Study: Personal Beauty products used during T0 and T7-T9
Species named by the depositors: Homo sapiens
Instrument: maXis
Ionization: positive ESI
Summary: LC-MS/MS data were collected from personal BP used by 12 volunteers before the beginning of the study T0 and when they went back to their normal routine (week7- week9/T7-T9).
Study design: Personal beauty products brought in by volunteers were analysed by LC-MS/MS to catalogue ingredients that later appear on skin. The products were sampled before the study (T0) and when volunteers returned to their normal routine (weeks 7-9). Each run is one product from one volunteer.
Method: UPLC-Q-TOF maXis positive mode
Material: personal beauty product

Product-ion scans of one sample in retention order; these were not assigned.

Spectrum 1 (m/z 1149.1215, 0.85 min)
168.9353:68 204.8010:108 225.1433:68 228.1194:999 229.1255:263 230.1161:82 231.9836:106 337.1036:72 418.0417:61 521.9420:53 547.3274:75 563.4905:29 739.8949:87 793.9549:56 869.8046:51 901.0071:38 943.9822:60 974.7941:68 1003.6238:85 1010.8921:32 1108.9513:73 1119.0101:22

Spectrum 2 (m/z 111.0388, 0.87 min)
87.0027:700 88.0285:669 91.0304:700 96.0085:876 97.0261:731 98.0281:484 99.0123:999 99.1117:237

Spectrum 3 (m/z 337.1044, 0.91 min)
105.0341:214 151.0950:245 220.8565:102 225.9941:285 232.0774:326 244.0947:321 273.0815:204 275.1749:275 276.0990:97 293.9759:194 296.0382:219 314.1341:209 316.1457:163 321.2811:194 337.1075:999

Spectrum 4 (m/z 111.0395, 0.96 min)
79.0148:748 87.0021:836 88.0247:824 91.0305:380 96.0074:876 97.0269:701 99.0129:999 99.0524:88 100.0064:117

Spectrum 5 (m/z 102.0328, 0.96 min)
79.0173:874 88.0219:675 88.0341:999 97.0259:787

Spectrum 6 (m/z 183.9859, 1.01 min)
89.9412:416 93.0713:323 97.9682:450 98.9693:243 100.9309:214 109.0675:329 112.9570:254 113.9629:312 125.0367:335 131.9766:277 132.9633:341 141.0603:283 141.9581:866 143.9365:150 143.9603:179 143.9961:323 152.0643:445 159.0861:421 159.9699:999 160.9697:133 161.9726:248 163.1157:271 164.9923:202 165.0893:271 177.9777:450

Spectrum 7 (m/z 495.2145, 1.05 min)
218.9697:403 228.1240:290 244.0792:346 244.1009:330 245.0865:354 262.0897:354 263.0892:387 288.0716:354 290.0895:999 292.0906:266 308.1170:419 309.1053:306 371.1903:508 374.1407:548 384.0151:314 395.4471:419 431.0545:250 432.0746:354 449.2097:677 451.0337:322 451.8583:370

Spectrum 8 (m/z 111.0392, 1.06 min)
79.0005:999 83.0516:848 84.0584:671 87.0036:917 88.0713:219 88.9147:370 96.0093:794 97.0268:807 99.0108:493 99.0325:862 109.0384:794

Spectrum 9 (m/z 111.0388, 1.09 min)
87.0011:897 88.0229:970 96.0112:750 99.0099:999 105.8895:970

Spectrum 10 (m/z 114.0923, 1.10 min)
113.0669:362 113.9641:513 114.0917:999

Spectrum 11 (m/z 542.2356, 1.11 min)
187.0141:503 211.0037:614 228.1210:378 244.1289:401 261.9650:385 291.9988:488 319.0863:362 334.2370:197 334.3170:205 337.1021:999 337.1582:354 338.0677:236 338.1114:684 368.0181:315 370.0688:362 377.6797:322 379.9819:220 440.8418:205 441.4848:574 470.9537:354 475.3168:291 493.9771:378 500.3246:409 507.4959:315 510.0069:559 515.9232:354 517.9572:346 540.1328:307

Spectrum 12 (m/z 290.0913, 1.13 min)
142.0158:555 161.0630:845 179.0712:282 204.0874:461 206.0346:470 227.1941:196 228.1209:376 229.1249:290 243.1018:359 262.1014:598 263.0923:299 290.0919:999

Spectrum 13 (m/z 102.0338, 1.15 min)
79.0163:825 84.9593:303 88.0215:999 97.0288:507 100.0321:583

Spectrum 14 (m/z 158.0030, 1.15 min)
91.8783:874 122.0141:999 140.9800:625 158.0022:694

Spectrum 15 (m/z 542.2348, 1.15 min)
172.0084:239 175.1224:256 200.0943:452 228.1253:230 259.1508:273 261.0263:563 262.1034:376 267.0247:376 304.0581:384 318.3232:316 324.8220:410 325.0872:461 337.1024:879 338.1072:999 340.0445:162 341.0864:572 343.1823:290 366.0985:538 431.9217:162 432.2274:282 473.1608:273 494.9586:410 498.5075:623 511.2828:273 521.8918:367

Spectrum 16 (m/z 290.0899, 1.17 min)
129.9932:297 132.0297:327 143.0269:321 144.9879:262 160.0283:321 161.0582:274 178.0389:244 179.0707:999 179.0936:309 180.0766:416 201.0460:256 204.0904:220 228.1151:339 229.1491:357 232.0836:137 244.0819:196 248.8983:274 250.8970:291 260.1728:416 262.1003:333 273.2492:291 275.2542:375

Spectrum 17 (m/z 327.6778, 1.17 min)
121.0608:208 188.1314:480 199.8610:228 225.1118:999 225.9823:99 226.0241:148 226.1129:153 236.0465:242 254.8549:213 262.1100:267 267.2666:218 278.1046:203 283.0194:208 296.0863:475 301.8956:84 302.9189:341 306.9039:139 312.0097:228 327.6756:341

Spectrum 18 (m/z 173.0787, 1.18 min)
109.1008:367 110.1039:395 128.0220:295 132.9817:402 133.9279:316 138.9738:43 144.0033:496 144.9639:251 148.9718:223 161.0719:481 173.0793:999

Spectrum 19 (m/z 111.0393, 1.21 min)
87.0037:726 88.0201:545 97.0073:479 97.0289:198 99.0118:999 107.0321:570

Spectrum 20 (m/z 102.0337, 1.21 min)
79.0189:585 84.9604:273 88.0226:999 100.0312:258

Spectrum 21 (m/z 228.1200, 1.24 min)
127.1148:323 133.8841:230 136.9540:309 149.0648:532 151.0411:812 161.9954:439 166.9977:518 182.0266:446 186.9815:201 198.1335:453 210.1124:381 228.1207:999

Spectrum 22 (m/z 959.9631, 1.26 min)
382.0463:359 395.7990:348 429.1168:180 452.2724:90 452.6614:163 582.8268:264 681.8671:152 700.4148:264 703.0005:118 706.9064:67 712.6051:191 737.3066:264 739.6241:219 781.8067:275 805.9983:286 829.5162:247 856.9708:157 870.5900:236 884.5353:236 903.0127:286 915.6436:191 957.9780:146 959.9691:999

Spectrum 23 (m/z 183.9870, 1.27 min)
90.9584:199 97.9701:549 105.9570:129 113.9692:147 125.0255:195 125.0570:166 125.0944:155 125.9854:147 126.0457:74 127.0744:195 130.9650:144 134.9535:92 141.9622:774 143.9985:100 148.9716:44 155.0673:217 156.1485:291 159.9688:999 160.0378:177 160.9823:177 162.1218:210 162.9734:184 167.1365:229 172.0292:273 177.9751:177 178.9817:203

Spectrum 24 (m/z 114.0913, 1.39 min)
97.0640:216 114.0911:999

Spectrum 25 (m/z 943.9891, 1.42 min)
390.9494:129 403.8525:115 445.7265:73 450.7223:209 479.3040:106 576.9722:88 635.6017:88 655.0797:129 685.0064:88 689.4205:18 746.8054:44 772.8889:138 778.1482:138 840.9843:156 858.0190:120 929.4047:97 932.9292:132 943.9857:999

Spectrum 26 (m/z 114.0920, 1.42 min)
113.0310:317 113.9650:387 114.0925:999

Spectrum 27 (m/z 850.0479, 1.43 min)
323.9986:369 337.8486:262 421.9772:336 431.9395:410 451.9640:393 459.8719:655 543.9421:319 573.0013:328 584.9647:336 629.1229:237 636.9857:311 675.9675:328 699.6472:303 703.1167:459 704.7254:287 756.4413:279 793.4395:270 800.9609:295 807.9954:991 808.1052:229 808.2634:172 808.9844:999 809.0549:483 810.1579:188 811.6920:352 835.1946:328 843.5343:336 850.0533:688

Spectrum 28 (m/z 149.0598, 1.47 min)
113.9628:262 131.9611:282 131.9999:278 132.8280:71 136.9795:96 149.0616:999

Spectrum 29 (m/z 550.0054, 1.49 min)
115.9579:456 133.9692:482 250.9157:301 281.1761:474 311.1778:310 321.9442:267 325.3202:146 330.9595:465 331.1223:207 391.9246:233 431.9381:310 454.9271:258 496.9153:164 497.2078:250 498.7561:215 503.9462:388 510.9951:172 519.1432:594 526.9907:999 527.4882:422 528.0134:344 529.9841:439 531.5092:103 540.5024:344

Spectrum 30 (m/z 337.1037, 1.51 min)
151.0901:328 200.0352:231 203.0040:226 219.2080:301 229.2032:285 273.1176:274 276.0527:274 277.2100:247 280.0738:231 291.1841:258 295.1666:193 298.0803:311 310.1371:156 313.1694:311 315.0649:48 315.8841:226 337.1046:999

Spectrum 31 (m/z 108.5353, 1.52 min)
90.9489:144 91.8364:234 97.5190:231 98.5115:999 104.6799:119

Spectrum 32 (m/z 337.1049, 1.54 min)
213.2244:487 256.0526:281 271.0779:471 279.0035:405 292.8963:347 295.1939:322 302.1165:388 309.1297:363 321.2062:380 337.1043:999

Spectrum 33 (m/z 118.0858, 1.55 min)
117.0496:324 118.0865:999

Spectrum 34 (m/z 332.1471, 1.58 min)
149.0599:999 216.0495:404 224.0022:294 239.0491:342 248.8542:424 266.0284:280 289.0880:301 313.1940:246

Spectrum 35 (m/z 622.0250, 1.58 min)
174.9619:175 227.9318:126 228.9233:175 246.9761:230 254.9277:175 289.9235:160 352.9550:175 395.9769:182 403.9482:119 426.9821:93 445.5123:186 523.1596:97 540.0034:93 547.0062:167 578.4437:193 611.3540:137 620.5060:130 622.0297:999

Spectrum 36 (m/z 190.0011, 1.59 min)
84.9557:358 98.9534:532 121.9680:715 125.9832:871 129.9818:339 130.9654:477 143.9961:394 149.9780:477 165.9780:358 166.9819:614 167.9775:999 172.1701:247 179.0722:605

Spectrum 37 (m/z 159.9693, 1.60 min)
97.9662:307 113.9693:322 114.9647:315 115.9815:370 125.9855:268 131.9761:566 133.0711:409 136.9540:338 141.0910:315 141.9583:999 143.9938:409 159.9688:511

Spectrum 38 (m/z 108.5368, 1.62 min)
87.0037:349 97.5112:333 98.5113:999 98.6433:215

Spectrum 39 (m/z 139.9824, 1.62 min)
79.9470:288 80.9437:567 82.0258:244 83.0680:257 98.9545:196 102.9663:227 109.0281:301 116.9674:349 117.9639:279 120.0175:153 126.9558:236 139.9825:999

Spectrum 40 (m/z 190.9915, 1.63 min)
123.0021:33 125.9859:358 126.9445:217 127.9095:239 129.0180:353 143.9961:310 149.9669:315 154.9707:261 155.9722:261 160.0504:304 167.9794:999 168.0037:282 168.1506:174 168.9821:299 169.9729:239 172.9770:299 173.0241:250

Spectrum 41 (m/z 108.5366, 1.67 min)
86.9999:206 96.0073:967 97.0151:999 100.1296:745

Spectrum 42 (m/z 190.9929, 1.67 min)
84.9593:503 143.9996:339 149.9657:388 166.9849:528 167.9786:999 168.9791:264 186.1424:462

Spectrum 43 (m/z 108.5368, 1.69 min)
81.9376:714 87.0028:999 96.0035:699 97.0269:913 97.9376:243

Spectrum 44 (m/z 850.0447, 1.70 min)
175.9943:261 225.9285:382 233.0870:460 245.0098:443 312.7264:209 330.9597:122 359.2311:426 359.9587:408 391.9327:321 425.1685:252 459.9189:200 510.0969:278 531.1886:174 543.9514:434 583.9842:391 635.9777:365 655.9449:295 676.9964:617 718.6520:539 720.0170:217 731.6176:235 808.0101:999 808.1052:408 808.9920:287 809.0283:547 810.0391:243 848.0844:287 850.0507:348

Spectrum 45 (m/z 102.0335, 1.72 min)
79.0172:270 87.9464:166 88.0214:999 91.0248:104 97.0248:245 97.1111:75

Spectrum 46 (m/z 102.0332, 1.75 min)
79.0224:838 88.0219:925 97.0278:999

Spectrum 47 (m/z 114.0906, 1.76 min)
80.0057:571 97.0269:293 97.0681:333 114.0927:999

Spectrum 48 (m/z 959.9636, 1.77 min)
295.1978:88 315.8280:131 354.8590:64 396.1753:14 407.0552:105 416.8559:86 419.1767:19 478.0648:95 496.6944:105 499.7606:14 616.0383:95 638.6331:124 654.9835:136 747.7299:78 779.4470:14 851.6725:112 858.8351:93 916.9686:76 922.0262:74 957.9854:59 958.0346:50 959.9635:999

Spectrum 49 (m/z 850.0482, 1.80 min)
234.9635:235 243.9458:190 297.9364:235 337.1111:410 340.1327:270 357.9326:150 360.9364:175 382.8125:185 411.9429:260 435.8601:310 449.9421:235 453.8723:275 514.1551:165 523.9697:220 543.9584:220 552.0164:175 563.9580:150 594.0198:290 617.8898:185 627.5286:165 675.9793:220 755.1136:235 787.9895:215 808.0043:999 809.0157:285 810.7865:195 832.1528:250 850.0458:305

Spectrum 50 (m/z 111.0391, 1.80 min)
87.0000:230 90.5229:999 98.5117:381 98.6926:87 106.1127:214 108.5326:484

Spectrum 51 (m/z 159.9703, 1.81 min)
97.9672:475 113.0585:434 115.9687:410 141.9586:328 151.9712:491 159.9700:999
